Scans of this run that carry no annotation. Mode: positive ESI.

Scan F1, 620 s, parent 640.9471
{283.2607, 4}, {311.3015, 4}, {640.9470, 100}

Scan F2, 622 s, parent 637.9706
{283.2650, 100}, {311.2905, 44}

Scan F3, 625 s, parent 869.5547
{184.0762, 10}, {533.2549, 24}, {534.2639, 10}, {573.4932, 2}, {592.2684, 31}, {593.2766, 56}, {594.2789, 31}, {595.2801, 5}, {799.5375, 2}, {800.5252, 3}, {836.5789, 3}, {869.5575, 100}

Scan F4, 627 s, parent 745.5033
{109.1035, 4}, {121.1022, 4}, {135.1166, 5}, {184.0750, 58}, {239.2370, 4}, {261.2231, 5}, {304.2671, 6}, {313.2745, 9}, {335.2617, 9}, {573.4879, 100}, {574.4934, 39}, {575.4947, 9}, {601.5199, 82}, {602.5238, 38}, {603.5276, 10}

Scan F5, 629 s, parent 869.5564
{184.0757, 10}, {533.2565, 32}, {534.2562, 10}, {592.2679, 28}, {593.2745, 64}, {594.2788, 24}, {595.2808, 6}, {869.5590, 100}

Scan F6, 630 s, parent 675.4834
{313.2738, 3}, {314.2773, 2}, {363.2162, 26}, {364.2190, 7}, {419.2433, 20}, {420.2500, 4}, {574.4967, 7}, {673.6158, 2}, {675.4808, 100}

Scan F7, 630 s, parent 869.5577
{184.0781, 7}, {533.2538, 30}, {534.2606, 7}, {592.2692, 25}, {593.2761, 62}, {594.2806, 25}, {595.2822, 4}, {869.5583, 100}

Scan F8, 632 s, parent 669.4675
{261.2238, 3}, {573.4904, 8}, {574.4812, 3}, {652.6245, 2}, {669.4659, 100}

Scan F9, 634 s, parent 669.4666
{173.1547, 2}, {268.2631, 2}, {311.2983, 2}, {313.2726, 3}, {573.4916, 6}, {574.4923, 3}, {667.4001, 2}, {669.4666, 100}

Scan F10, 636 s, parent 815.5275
{184.0744, 4}, {337.2729, 1}, {338.2777, 1}, {491.2996, 1}, {507.2929, 2}, {535.2885, 16}, {536.2896, 5}, {573.5009, 1}, {639.4936, 4}, {640.5089, 3}, {681.5062, 1}, {813.5254, 1}, {815.5277, 100}

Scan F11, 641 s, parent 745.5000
{123.1188, 5}, {148.9972, 4}, {184.0746, 78}, {239.2370, 6}, {261.2206, 4}, {313.2758, 9}, {335.2574, 7}, {573.4885, 100}, {574.4910, 54}, {575.4931, 9}, {601.5192, 58}, {602.5206, 26}, {603.5240, 9}

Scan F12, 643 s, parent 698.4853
{95.0857, 5}, {109.1007, 6}, {190.9053, 4}, {245.2296, 4}, {261.2233, 6}, {262.2548, 4}, {266.2479, 3}, {337.2805, 3}, {559.4752, 16}, {560.4749, 5}, {575.5060, 5}, {597.4883, 7}, {598.4939, 5}, {599.5064, 28}, {600.5103, 12}, {601.5095, 6}, {678.6440, 6}, {679.6465, 6}, {695.4644, 4}, {696.5920, 4}, {698.4865, 100}

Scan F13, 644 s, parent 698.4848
{123.1162, 2}, {263.2383, 2}, {268.2679, 2}, {337.2766, 4}, {559.4722, 8}, {575.4980, 4}, {597.4873, 3}, {598.4891, 4}, {599.5031, 14}, {600.5095, 4}, {678.6438, 3}, {679.6402, 2}, {696.6401, 2}, {698.4861, 100}

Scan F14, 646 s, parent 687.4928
{115.1111, 8}, {147.1179, 4}, {173.1553, 16}, {179.1462, 13}, {263.2422, 6}, {331.2652, 100}, {332.2657, 25}, {333.2719, 7}, {335.2627, 5}, {337.2782, 19}, {338.2796, 5}, {349.2742, 6}, {369.2621, 6}, {371.2457, 5}, {405.3003, 7}, {683.9653, 4}, {685.4472, 8}, {685.5397, 57}

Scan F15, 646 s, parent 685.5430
{115.1149, 4}, {173.1538, 10}, {175.1331, 4}, {179.1434, 11}, {231.1973, 4}, {303.2693, 10}, {331.2636, 100}, {332.2654, 24}, {333.2763, 13}, {337.2766, 23}, {338.2823, 4}, {369.2637, 4}, {405.3017, 13}, {445.3210, 5}, {587.4991, 5}, {683.4572, 4}, {683.5170, 5}, {685.5413, 57}

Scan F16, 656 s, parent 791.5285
{195.0057, 2}, {198.9728, 1}, {483.2967, 1}, {511.2920, 6}, {512.2882, 2}, {535.2888, 11}, {536.2909, 2}, {615.4942, 3}, {616.4988, 1}, {619.5252, 3}, {620.5313, 5}, {788.6054, 2}, {789.4594, 5}, {789.5336, 1}, {791.5287, 100}

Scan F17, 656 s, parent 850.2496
{223.0656, 30}, {225.0442, 9}, {281.0525, 10}, {285.0082, 16}, {297.0824, 10}, {299.0628, 34}, {300.0612, 9}, {341.0155, 10}, {355.0718, 100}, {356.0701, 36}, {357.0694, 19}, {359.0306, 26}, {360.0299, 12}, {371.1015, 30}, {372.1042, 15}, {373.0928, 10}, {429.0894, 23}, {430.0897, 12}, {445.1209, 9}, {570.2484, 20}, {571.2557, 19}, {572.2570, 8}

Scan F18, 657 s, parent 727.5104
{317.2119, 12}, {500.3922, 2}, {589.5197, 19}, {590.5259, 9}, {598.4879, 6}, {599.4969, 3}, {685.4258, 2}, {686.4313, 2}, {687.4561, 2}, {723.5997, 3}, {724.5955, 6}, {725.5214, 3}, {725.5948, 8}, {727.5083, 100}

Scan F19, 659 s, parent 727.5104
{148.9983, 3}, {263.2367, 2}, {317.2129, 7}, {317.2529, 3}, {318.2102, 3}, {559.4273, 3}, {589.5209, 15}, {590.5178, 3}, {598.4891, 9}, {599.4957, 3}, {685.4361, 6}, {686.4414, 3}, {723.6067, 2}, {724.6011, 8}, {725.5338, 2}, {725.5814, 4}, {727.5065, 100}

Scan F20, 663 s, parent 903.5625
{305.9790, 10}, {503.2458, 9}, {504.2481, 5}, {521.2528, 6}, {537.2465, 18}, {538.2582, 34}, {539.2592, 10}, {565.2458, 33}, {566.2516, 17}, {581.2829, 5}, {582.2811, 5}, {606.2469, 4}, {607.2566, 13}, {608.2642, 7}, {624.2601, 9}, {625.2673, 94}, {626.2710, 30}, {627.2710, 9}, {885.5538, 18}, {886.5538, 16}, {887.5530, 4}, {903.5629, 100}

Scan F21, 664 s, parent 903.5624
{305.9822, 9}, {503.2457, 10}, {504.2520, 5}, {521.2603, 6}, {537.2517, 20}, {538.2576, 34}, {539.2600, 8}, {565.2451, 33}, {566.2476, 11}, {581.2760, 9}, {582.2787, 4}, {606.2531, 5}, {607.2515, 15}, {608.2601, 5}, {624.2573, 10}, {625.2681, 89}, {626.2715, 35}, {627.2701, 12}, {885.5508, 22}, {886.5510, 8}, {887.5599, 4}, {903.5642, 100}

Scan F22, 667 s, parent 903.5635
{503.2444, 9}, {521.2548, 4}, {537.2499, 17}, {538.2573, 30}, {539.2601, 10}, {565.2436, 28}, {566.2508, 13}, {581.2756, 9}, {582.2828, 4}, {606.2498, 4}, {607.2557, 13}, {608.2579, 5}, {624.2591, 9}, {625.2662, 81}, {626.2676, 34}, {627.2728, 8}, {885.5532, 22}, {886.5562, 12}, {887.5605, 4}, {903.5632, 100}

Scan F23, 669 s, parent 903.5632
{503.2460, 7}, {504.2489, 4}, {521.2565, 6}, {537.2519, 13}, {538.2583, 28}, {539.2593, 9}, {565.2455, 24}, {566.2489, 10}, {581.2767, 7}, {606.2476, 4}, {607.2567, 14}, {608.2571, 6}, {624.2578, 10}, {625.2659, 92}, {626.2687, 35}, {627.2739, 7}, {885.5520, 20}, {886.5548, 13}, {887.5599, 4}, {903.5632, 100}

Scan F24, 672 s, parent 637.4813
{95.0890, 2}, {283.2682, 4}, {301.2169, 2}, {311.2929, 3}, {335.2598, 5}, {337.2754, 3}, {357.2443, 2}, {359.2589, 3}, {637.4805, 100}

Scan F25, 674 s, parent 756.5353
{184.0739, 93}, {185.0781, 5}, {627.4631, 5}, {753.4765, 4}, {753.5212, 4}, {756.5286, 100}

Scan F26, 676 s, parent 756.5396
{184.0746, 100}, {185.0774, 7}, {627.4662, 4}, {753.4896, 6}, {756.5300, 54}

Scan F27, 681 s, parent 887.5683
{531.2401, 17}, {532.2437, 6}, {548.2431, 6}, {549.2498, 17}, {550.2542, 6}, {559.2349, 15}, {560.2376, 5}, {591.2611, 100}, {592.2642, 41}, {593.2664, 8}, {608.2638, 19}, {609.2710, 53}, {610.2744, 19}, {611.2775, 4}, {869.5575, 6}, {870.5602, 4}, {887.5681, 16}

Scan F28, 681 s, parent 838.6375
{837.6417, 3}, {838.6388, 100}

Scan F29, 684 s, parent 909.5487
{537.2270, 20}, {538.2280, 6}, {555.2370, 22}, {556.2404, 8}, {581.2188, 14}, {587.2661, 11}, {588.2670, 5}, {613.2449, 17}, {614.2437, 7}, {631.2525, 100}, {632.2557, 44}, {633.2584, 9}, {909.5500, 98}

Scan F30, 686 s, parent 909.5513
{537.2254, 23}, {538.2244, 7}, {555.2357, 17}, {556.2419, 7}, {581.2173, 13}, {587.2634, 17}, {613.2411, 17}, {614.2472, 7}, {631.2526, 100}, {632.2546, 43}, {633.2581, 8}, {909.5484, 100}

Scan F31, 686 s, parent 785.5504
{125.0023, 4}, {184.0745, 100}, {185.0788, 5}, {782.5699, 9}, {783.4624, 4}, {783.5782, 7}, {785.5491, 75}

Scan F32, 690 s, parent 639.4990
{283.2630, 10}, {311.2929, 9}, {639.4969, 100}

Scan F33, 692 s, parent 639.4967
{283.2654, 5}, {311.2986, 6}, {337.2801, 5}, {639.4962, 100}

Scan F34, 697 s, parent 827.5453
{521.2524, 9}, {533.2567, 4}, {548.2435, 24}, {549.2505, 100}, {550.2546, 41}, {551.2610, 18}, {827.5486, 47}

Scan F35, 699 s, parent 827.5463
{521.2572, 6}, {548.2424, 25}, {549.2505, 100}, {550.2540, 32}, {551.2560, 8}, {827.5479, 45}

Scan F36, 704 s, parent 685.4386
{685.3357, 1}, {685.4373, 100}

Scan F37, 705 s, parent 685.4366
{685.4364, 100}

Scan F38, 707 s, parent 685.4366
{685.4366, 100}

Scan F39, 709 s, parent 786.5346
{123.0911, 5}, {124.0875, 100}, {125.0847, 19}, {127.0872, 7}, {184.0750, 50}, {185.0762, 6}, {198.9759, 10}, {551.3327, 5}, {607.4034, 6}, {657.4729, 13}, {658.4786, 9}, {783.4728, 15}, {783.5692, 7}, {784.4709, 10}, {784.5815, 6}

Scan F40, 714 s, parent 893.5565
{539.2428, 100}, {540.2450, 36}, {541.2467, 8}, {583.2321, 6}, {610.2789, 6}, {611.2781, 7}, {615.2566, 28}, {616.2621, 10}, {889.5742, 5}, {890.5773, 5}, {893.5537, 39}

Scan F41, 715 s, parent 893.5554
{539.2421, 100}, {540.2450, 37}, {541.2493, 8}, {614.2537, 5}, {615.2588, 27}, {616.2625, 12}, {893.5544, 36}

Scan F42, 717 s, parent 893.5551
{539.2427, 100}, {540.2459, 40}, {541.2487, 7}, {614.2495, 4}, {615.2579, 30}, {616.2612, 12}, {893.5554, 40}

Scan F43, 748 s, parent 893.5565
{539.2430, 100}, {540.2455, 35}, {541.2470, 7}, {583.2296, 5}, {615.2582, 43}, {616.2610, 20}, {617.2642, 4}, {893.5560, 58}

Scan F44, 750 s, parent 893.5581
{539.2432, 100}, {540.2460, 35}, {541.2479, 6}, {583.2328, 5}, {615.2589, 50}, {616.2620, 20}, {617.2638, 4}, {893.5558, 67}

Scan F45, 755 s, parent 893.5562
{539.2433, 100}, {540.2467, 34}, {541.2490, 7}, {583.2322, 5}, {615.2582, 43}, {616.2617, 16}, {617.2651, 4}, {893.5560, 56}

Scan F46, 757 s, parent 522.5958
{283.2606, 5}, {520.4843, 10}, {522.5984, 100}

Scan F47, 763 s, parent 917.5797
{480.2466, 4}, {503.2403, 10}, {521.2579, 6}, {552.2703, 11}, {553.2762, 5}, {565.2455, 9}, {566.2474, 4}, {579.2636, 35}, {580.2640, 14}, {581.2666, 5}, {606.2443, 5}, {607.2549, 17}, {608.2573, 10}, {639.2828, 55}, {640.2893, 16}, {641.2845, 4}, {857.5509, 6}, {858.5620, 7}, {885.5502, 35}, {886.5536, 26}, {887.5549, 9}, {917.5779, 100}

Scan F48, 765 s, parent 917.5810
{503.2486, 7}, {521.2543, 3}, {552.2794, 7}, {553.2704, 4}, {565.2462, 13}, {566.2444, 5}, {579.2619, 41}, {580.2658, 21}, {606.2471, 6}, {607.2550, 28}, {608.2599, 8}, {639.2807, 58}, {640.2856, 25}, {641.2797, 6}, {799.5491, 7}, {800.5592, 5}, {857.5625, 5}, {858.5671, 7}, {885.5526, 38}, {886.5584, 24}, {887.5482, 6}, {917.5772, 100}

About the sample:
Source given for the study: food metagenome
Mass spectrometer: maXis
Run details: material: fennel; extract: ethanol-water (19:1); method: C18 reverse phase, positive ESI, maXis Impact HD; food source: plant
Title: GFOP - Food - Italy - Italy plate2
